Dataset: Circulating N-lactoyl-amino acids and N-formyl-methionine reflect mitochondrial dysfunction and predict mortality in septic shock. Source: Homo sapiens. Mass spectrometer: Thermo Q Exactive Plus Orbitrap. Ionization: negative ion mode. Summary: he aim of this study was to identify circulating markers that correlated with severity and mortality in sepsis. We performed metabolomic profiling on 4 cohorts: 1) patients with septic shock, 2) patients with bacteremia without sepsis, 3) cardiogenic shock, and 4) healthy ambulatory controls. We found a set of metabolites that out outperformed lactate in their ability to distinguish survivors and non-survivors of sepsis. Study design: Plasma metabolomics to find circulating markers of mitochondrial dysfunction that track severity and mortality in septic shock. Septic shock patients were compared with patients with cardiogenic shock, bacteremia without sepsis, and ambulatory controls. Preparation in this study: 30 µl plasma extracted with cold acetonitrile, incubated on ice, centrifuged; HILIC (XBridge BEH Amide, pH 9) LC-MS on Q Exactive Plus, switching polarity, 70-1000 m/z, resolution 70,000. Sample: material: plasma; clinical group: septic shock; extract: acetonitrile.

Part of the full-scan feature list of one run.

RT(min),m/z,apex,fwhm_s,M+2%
2.83,135.056,7.0e4,39,-
2.83,637.350,7.0e4,10,-
2.83,117.070,5.9e4,18,-
2.83,163.061,3.6e4,10,-
2.83,119.068,3.3e4,23,-
2.83,117.073,3.2e4,10,-
2.83,144.057,3.0e4,23,-
2.83,151.996,2.8e4,10,-
2.85,89.991,8.0e4,7,-
2.85,581.057,6.8e4,9,-
2.85,132.075,5.5e4,22,-
2.85,385.112,3.3e4,5,-
2.85,98.036,3.0e4,27,-
2.87,129.019,5.9e5,7,-
2.87,200.017,3.0e5,20,-
2.87,197.007,2.5e5,18,-
2.87,90.048,9.1e4,11,-
2.87,510.982,7.1e4,18,-
2.87,155.071,6.0e4,31,-
2.87,416.022,3.7e4,21,-
2.89,172.022,1.3e5,26,-
2.89,558.305,7.9e4,22,-
2.89,544.295,4.2e4,9,-
2.89,105.038,3.9e4,31,-
2.89,216.093,3.9e4,9,-
2.91,576.341,6.2e5,15,-
2.91,255.060,1.2e5,20,-
2.91,125.024,1.0e5,27,-
2.91,230.064,7.4e4,15,-
2.91,412.217,4.4e4,23,-
2.91,447.992,4.2e4,11,-
2.91,221.999,3.9e4,20,-
2.91,840.576,3.7e4,26,-
2.91,218.989,3.2e4,16,-
2.91,423.173,3.1e4,14,-
2.91,215.991,2.9e4,10,-
2.93,169.012,2.0e5,26,-
2.93,117.098,2.0e5,12,-
2.93,203.027,1.1e5,16,-
2.93,227.054,7.9e4,18,-
2.93,130.011,7.4e4,18,-
2.93,448.626,4.5e4,11,-
2.93,123.056,4.4e4,25,-
2.93,120.057,3.0e4,20,-
2.95,117.015,1.7e5,15,-
2.95,370.637,5.0e4,21,-
2.97,151.061,6.0e5,10,-
2.97,117.052,2.4e5,22,-
2.97,217.089,1.3e5,12,-
2.97,561.316,4.9e4,21,-
2.97,295.808,2.9e4,16,-
2.99,262.621,3.1e5,25,-
2.99,470.289,1.8e5,12,-
2.99,199.059,9.6e4,21,-
2.99,122.025,7.3e4,44,-
2.99,531.314,6.7e4,12,-
2.99,190.994,6.6e4,11,-
2.99,226.952,6.2e4,17,-
2.99,91.040,5.3e4,9,-
2.99,533.323,4.9e4,17,-
2.99,578.347,4.6e4,15,-
2.99,757.273,4.5e4,24,-
2.99,157.051,3.4e4,21,-
3.01,284.089,4.1e5,11,-
3.01,149.047,1.7e5,10,-
3.01,127.001,1.4e5,26,-
3.01,341.110,1.2e5,11,-
3.01,448.282,7.3e4,9,-
3.01,919.603,6.2e4,15,-
3.01,640.334,5.9e4,16,-
3.01,152.047,4.9e4,11,-
3.01,281.089,4.7e4,21,-
3.01,552.293,4.6e4,7,-
3.01,546.284,3.4e4,9,-
3.01,194.004,3.1e4,14,-
3.03,533.285,7.0e4,17,-
3.03,409.123,3.9e4,6,-
3.03,598.323,2.8e4,9,-
3.05,134.047,1.0e5,25,-
3.05,100.986,4.6e4,10,-
3.05,266.028,3.0e4,9,-
3.08,124.002,1.9e5,29,-
3.08,177.041,1.7e5,16,-
3.08,212.004,1.4e5,10,-
3.08,99.007,1.3e5,14,-
3.08,181.010,6.0e4,6,-
3.08,170.119,6.0e4,10,-
3.08,146.966,5.8e4,11,-
3.08,277.042,4.5e4,6,-
3.08,176.984,4.3e4,9,-
3.08,204.971,3.9e4,6,-
3.08,263.054,3.2e4,7,-
3.08,156.001,3.1e4,23,-
3.08,121.002,2.8e4,9,-
3.10,192.990,7.2e4,8,-
3.10,132.020,3.3e4,27,-
3.12,371.096,3.8e5,6,-
3.12,506.265,2.3e5,12,37
3.12,221.067,9.9e4,10,-
3.12,239.009,9.5e4,5,-
3.12,184.985,9.0e4,4,-
3.12,159.103,7.8e4,25,-
3.12,74.962,5.2e4,5,-
3.14,306.058,2.4e5,10,-
3.14,426.085,1.4e5,5,-
3.14,119.947,1.3e5,6,-
3.14,496.160,1.0e5,5,-
3.14,135.066,8.6e4,8,-
3.16,96.922,5.6e5,4,-
3.16,612.196,3.4e5,6,-
3.16,290.920,2.1e5,7,-
3.16,317.066,2.0e5,7,-
3.16,692.377,1.6e5,6,-
3.16,581.241,1.6e5,11,-
3.16,252.946,1.6e5,7,-
3.16,186.056,1.5e5,12,-
3.16,215.014,1.4e5,14,-
3.16,320.066,1.3e5,7,-
3.16,425.121,1.3e5,7,-
3.16,195.088,7.6e4,11,-
3.16,142.066,7.5e4,12,-
3.16,405.132,6.8e4,7,-
3.16,370.159,6.7e4,6,-
3.18,150.887,7.9e5,11,-
3.18,288.922,6.1e5,8,-
3.18,269.151,5.9e5,7,-
3.18,286.925,5.6e5,8,-
3.18,213.017,4.7e5,14,-
3.18,154.881,2.5e5,12,-
3.18,250.949,2.3e5,7,-
3.18,465.249,2.2e5,14,-
3.18,211.098,1.7e5,8,-
3.18,147.030,1.2e5,14,-
3.18,281.115,1.2e5,9,-
3.18,303.083,1.2e5,13,-
3.18,431.122,1.1e5,7,-
3.18,507.224,1.0e5,9,-
3.18,277.120,8.8e4,8,-
3.18,337.041,8.5e4,5,-
3.18,224.819,6.8e4,11,-
3.18,118.970,5.8e4,58,-
3.18,442.142,4.9e4,6,-
3.20,152.884,7.7e5,12,-
3.20,294.994,5.4e5,11,-
3.20,280.037,3.9e5,9,-
3.20,328.162,1.9e5,11,-
3.20,92.026,1.7e5,12,-
3.20,370.133,1.5e5,14,-
3.20,245.093,1.4e5,9,-
3.20,281.020,1.3e5,8,-
3.20,202.072,1.2e5,12,-
3.20,763.319,1.1e5,12,-
3.20,226.816,1.1e5,9,-
3.20,293.998,1.1e5,12,-
3.20,272.796,1.0e5,12,-
3.20,166.861,9.8e4,9,-
3.20,301.052,9.8e4,13,-
3.20,136.028,9.0e4,8,-
3.20,625.360,9.0e4,12,-
3.20,172.008,8.8e4,11,-
3.20,167.837,7.2e4,11,-
3.20,339.051,6.9e4,6,-
3.20,330.754,6.8e4,9,-
3.20,140.035,6.6e4,15,-
3.20,595.385,6.4e4,17,-
3.20,194.906,5.9e4,6,-
3.20,236.057,5.6e4,7,-
3.20,482.268,5.6e4,5,-
3.20,311.071,5.4e4,8,-
3.20,150.056,4.6e4,28,-
3.22,489.000,6.2e5,11,42
3.22,268.801,5.2e5,12,-
3.22,85.030,4.1e5,13,-
3.22,270.798,3.7e5,12,-
3.22,210.842,3.5e5,11,-
3.22,71.014,2.9e5,15,-
3.22,353.161,2.4e5,11,-
3.22,481.185,2.4e5,9,-
3.22,197.068,2.2e5,13,-
3.22,293.176,2.1e5,14,-
3.22,149.046,2.1e5,13,-
3.22,110.025,1.8e5,12,-
3.22,326.760,1.6e5,9,-
3.22,112.091,1.5e5,9,-
3.22,371.105,1.5e5,14,-
3.22,286.772,1.4e5,12,-
3.22,476.183,1.4e5,13,-
3.22,122.976,1.3e5,14,-
3.22,343.149,1.3e5,13,-
3.22,239.040,1.2e5,7,-
3.22,137.892,1.2e5,14,-
3.22,275.037,1.1e5,14,-
3.22,329.153,1.1e5,12,-
3.22,281.023,1.0e5,6,-
3.22,256.139,1.0e5,13,-
3.22,324.762,1.0e5,11,-
3.22,175.025,9.9e4,14,-
3.22,361.081,9.5e4,12,-
3.22,112.040,8.8e4,23,-
3.22,302.065,8.7e4,11,-
3.22,200.057,8.7e4,9,-
3.22,246.044,7.7e4,12,-
3.22,152.035,6.6e4,12,-
3.22,250.982,6.3e4,14,-
3.22,216.088,6.2e4,12,-
3.22,94.030,5.5e4,17,-
3.22,288.770,5.2e4,8,-
3.22,123.902,5.1e4,18,-
3.22,277.033,4.4e4,9,-
3.22,70.261,4.4e4,5,-
3.22,83.014,4.3e4,11,-
3.22,277.096,4.0e4,13,-
3.24,99.020,4.4e5,27,-
3.24,108.902,4.1e5,19,-
3.24,321.041,3.5e5,9,-
3.24,110.899,3.0e5,15,-
3.24,245.140,2.4e5,12,-
3.24,208.845,2.4e5,12,-
3.24,128.023,1.1e5,17,-
3.24,145.014,1.1e5,15,-
3.24,296.617,9.2e4,14,-
3.24,168.858,8.4e4,11,-
3.24,83.036,7.8e4,8,-
3.24,344.730,7.6e4,12,-
3.24,231.028,7.5e4,12,-
3.24,159.030,7.3e4,17,-
3.24,372.113,6.8e4,13,-
3.24,169.834,6.8e4,14,-
3.24,171.043,6.2e4,9,-
3.24,386.716,5.9e4,11,-
3.24,389.138,5.3e4,7,-
3.24,216.025,5.3e4,6,-
3.24,260.141,5.3e4,15,-
3.24,273.057,5.2e4,11,-
3.24,82.030,5.0e4,9,-
3.24,153.031,4.7e4,14,-
3.26,136.892,7.4e5,18,-
3.26,186.041,6.1e5,11,-
3.26,221.030,4.5e5,13,-
3.26,98.967,3.6e5,12,-
3.26,113.049,3.3e5,11,-
3.26,266.804,3.2e5,12,-
3.26,257.078,3.0e5,11,-
3.26,526.248,2.8e5,11,-
3.26,315.136,2.3e5,9,-
3.26,219.037,2.3e5,11,-
3.26,343.995,1.9e5,15,-
3.26,362.074,1.8e5,13,-
3.26,93.010,1.8e5,124,-
3.26,284.775,1.8e5,12,-
3.26,212.839,1.6e5,12,-
3.26,214.028,1.4e5,11,-
3.26,170.997,1.4e5,13,-
3.26,299.045,1.3e5,11,-
3.26,328.757,1.3e5,11,-
3.26,292.071,1.2e5,11,-
3.26,346.098,1.0e5,8,-
3.26,182.032,9.8e4,13,-
3.26,313.120,9.8e4,14,-
3.26,186.077,9.5e4,9,-
3.26,80.917,9.5e4,9,-
3.26,78.919,9.3e4,7,-
3.26,197.032,9.3e4,9,-
3.26,243.028,9.0e4,13,-
3.26,342.734,8.8e4,12,-
3.26,291.076,8.7e4,9,-
3.26,384.719,8.4e4,9,-
3.26,383.013,7.2e4,7,-
3.26,336.661,7.0e4,12,-
3.26,531.274,7.0e4,7,-
3.26,352.155,6.9e4,13,-
3.26,342.078,6.7e4,13,-
3.26,211.061,6.0e4,7,-
3.26,532.151,5.7e4,8,-
3.26,162.023,5.7e4,14,-
3.26,304.131,5.6e4,19,-
3.26,118.023,5.1e4,7,-
3.26,230.013,4.9e4,14,-
3.26,500.279,4.8e4,7,-
3.26,222.077,4.6e4,11,-
3.26,248.096,4.3e4,7,-
3.26,241.031,4.3e4,7,-
3.27,239.093,8.0e5,13,-
3.27,324.100,7.3e5,14,-
3.27,255.135,5.9e5,15,-
3.27,360.077,5.6e5,13,-
3.27,217.027,4.1e5,11,-
3.27,163.040,3.6e5,13,-
3.27,315.042,3.4e5,19,-
3.27,265.061,3.0e5,13,-
3.27,249.088,3.0e5,13,-
3.27,135.895,2.7e5,17,-
3.27,512.269,2.3e5,9,-
3.27,495.297,2.3e5,21,-
3.27,99.009,2.3e5,18,-
3.27,174.964,2.1e5,11,-
3.27,257.151,2.0e5,14,-
3.27,188.093,1.9e5,14,-
3.27,134.061,1.9e5,9,-
3.27,158.939,1.5e5,17,-
3.27,261.088,1.4e5,8,-
3.27,110.036,1.4e5,12,-
3.27,132.900,1.3e5,18,-
3.27,115.004,1.3e5,15,-
3.27,282.778,1.3e5,12,-
3.27,219.024,1.3e5,11,-
3.27,172.098,1.1e5,12,-
3.27,267.135,1.1e5,14,-
3.27,363.076,1.1e5,13,-
3.27,398.105,1.0e5,15,-
3.27,258.992,9.8e4,14,-
3.27,279.099,9.7e4,12,-
3.27,488.193,9.6e4,12,-
3.27,477.187,9.5e4,13,-
3.27,262.060,9.0e4,12,-
3.27,134.038,8.9e4,12,-
3.27,215.033,8.7e4,14,-
3.27,291.083,8.6e4,9,-
3.27,173.057,7.9e4,17,-
3.27,204.030,7.7e4,13,-
3.27,623.344,7.5e4,13,-
3.27,464.302,7.2e4,13,-
3.27,333.136,6.8e4,7,-
3.27,257.176,6.8e4,9,-
3.27,473.156,6.6e4,15,-
3.27,279.112,6.6e4,11,-
3.27,414.232,6.6e4,14,-
3.27,627.375,6.5e4,13,-
3.27,343.651,6.5e4,14,-
3.27,140.047,6.2e4,49,-
3.27,327.100,6.1e4,13,-
3.27,271.192,5.8e4,7,-
3.27,327.068,5.5e4,9,-
3.27,151.022,5.2e4,6,-
3.27,412.216,5.1e4,20,-
3.27,112.896,5.0e4,15,-
3.27,385.151,4.8e4,17,-
3.27,478.318,4.6e4,8,-
3.27,202.961,4.1e4,9,-
3.27,331.150,4.0e4,8,-
3.29,135.045,3.9e5,13,-
3.29,220.971,3.6e5,15,-
3.29,161.009,3.0e5,15,-
3.29,147.066,2.6e5,12,-
3.29,550.246,2.2e5,8,-
3.29,260.044,1.4e5,9,-
3.29,222.968,1.3e5,15,-
3.29,149.025,1.2e5,11,-
3.29,300.068,9.9e4,13,-
3.29,271.041,9.5e4,13,-
3.29,397.151,9.4e4,13,-
3.29,257.044,9.3e4,13,-
3.29,175.001,8.6e4,12,-
3.29,383.135,8.4e4,13,-
3.29,119.050,8.1e4,11,-
3.29,245.061,8.0e4,11,-
3.29,135.971,6.5e4,22,-
3.29,134.897,5.9e4,18,-
3.29,200.986,5.2e4,17,-
3.29,173.968,5.0e4,8,-
3.29,294.179,4.3e4,18,-
3.29,173.039,3.8e4,25,-
3.31,200.035,3.6e5,8,-
3.31,197.046,2.1e5,13,-
3.31,283.109,1.6e5,13,-
3.31,202.032,1.3e5,8,-
3.31,285.125,1.0e5,12,-
3.31,176.961,8.1e4,11,-
3.31,225.065,7.5e4,8,-
3.31,148.022,7.2e4,8,-
3.31,184.005,7.1e4,5,-
3.31,220.062,6.4e4,8,-
3.31,149.072,6.0e4,6,-
3.31,165.031,5.8e4,10,-
3.31,184.038,5.2e4,5,-
3.31,122.036,3.8e4,11,-
3.33,208.935,5.0e5,18,-
3.33,276.978,2.2e5,11,-
3.33,210.932,1.9e5,18,-
3.33,264.626,1.2e5,16,-
3.33,277.090,1.2e5,9,-
3.33,166.984,1.1e5,18,-
3.33,234.931,1.0e5,19,-
3.33,251.945,9.3e4,17,-
3.33,329.923,8.6e4,13,-
3.33,278.975,7.6e4,14,-
3.33,181.062,6.4e4,12,-
3.33,342.141,5.9e4,9,-
3.33,236.928,5.7e4,8,-
3.33,138.988,3.9e4,22,-
3.35,198.954,7.5e5,27,-
3.35,252.942,4.7e5,17,-
3.35,330.919,4.2e5,13,53
3.35,312.909,1.9e5,19,46
3.35,197.958,1.7e5,28,-
3.35,254.939,1.4e5,26,-
3.35,276.932,9.9e4,24,-
3.35,180.970,8.1e4,14,-
3.35,367.055,8.1e4,8,-
3.35,253.942,7.1e4,17,-
